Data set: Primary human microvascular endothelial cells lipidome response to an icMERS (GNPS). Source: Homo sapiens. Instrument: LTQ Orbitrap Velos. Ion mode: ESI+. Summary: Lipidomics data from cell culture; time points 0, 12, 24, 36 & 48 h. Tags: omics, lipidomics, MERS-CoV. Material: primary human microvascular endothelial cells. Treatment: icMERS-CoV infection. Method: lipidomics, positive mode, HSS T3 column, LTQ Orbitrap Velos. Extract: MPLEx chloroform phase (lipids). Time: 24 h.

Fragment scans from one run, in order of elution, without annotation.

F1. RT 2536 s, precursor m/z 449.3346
above 33% of base peak: m/z 431.399
8-33%: m/z 123.046, 393.264, 413.427
below 8%: m/z 109.121, 141.168, 151.190, 207.207, 308.321, 309.213, 347.429, 389.408, 403.367, 432.354

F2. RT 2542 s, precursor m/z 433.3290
above 33% of base peak: m/z 85.121, 127.080, 141.110, 275.055, 289.100
8-33%: m/z 149.021, 293.237, 307.124, 415.353

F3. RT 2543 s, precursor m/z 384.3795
above 33% of base peak: m/z 366.371, 384.381
8-33%: m/z 310.309, 323.329
below 8%: m/z 324.361

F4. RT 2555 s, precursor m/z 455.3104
above 33% of base peak: m/z 399.272, 413.490, 437.444
8-33%: m/z 217.131, 245.189, 287.198, 315.047, 328.997, 385.351, 400.292, 411.348, 419.420, 436.456, 438.399

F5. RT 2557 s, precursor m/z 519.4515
above 33% of base peak: m/z 406.319, 407.308
8-33%: m/z 364.319, 365.306, 405.352, 501.420, 504.394
below 8%: m/z 447.471, 463.328

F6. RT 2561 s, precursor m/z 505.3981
above 33% of base peak: m/z 449.368, 487.478
8-33%: m/z 447.440, 448.315, 469.436
below 8%: m/z 237.215, 377.454, 393.408, 445.462, 488.388

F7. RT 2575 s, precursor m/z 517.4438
above 33% of base peak: m/z 405.385
8-33%: m/z 363.361, 502.441
below 8%: m/z 445.472

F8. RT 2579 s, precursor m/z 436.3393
above 33% of base peak: m/z 391.220
8-33%: m/z 378.380, 418.434
below 8%: m/z 381.294, 419.392

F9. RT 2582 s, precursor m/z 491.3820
above 33% of base peak: m/z 473.495
8-33%: m/z 431.404, 433.471, 435.331, 445.385, 446.352, 474.409
below 8%: m/z 123.136, 193.088, 455.496, 463.519

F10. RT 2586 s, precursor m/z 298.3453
above 33% of base peak: m/z 298.310, 298.346
8-33%: m/z 297.334
below 8%: m/z 298.219, 298.260

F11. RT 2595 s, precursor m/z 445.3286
above 33% of base peak: m/z 132.138, 314.341
8-33%: m/z 149.023, 389.220
below 8%: m/z 193.085

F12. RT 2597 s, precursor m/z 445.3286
above 33% of base peak: m/z 132.125, 139.133, 141.132, 287.146, 289.095, 307.222, 314.333, 389.190, 427.381
8-33%: m/z 83.049, 85.114, 99.074, 305.140, 429.210
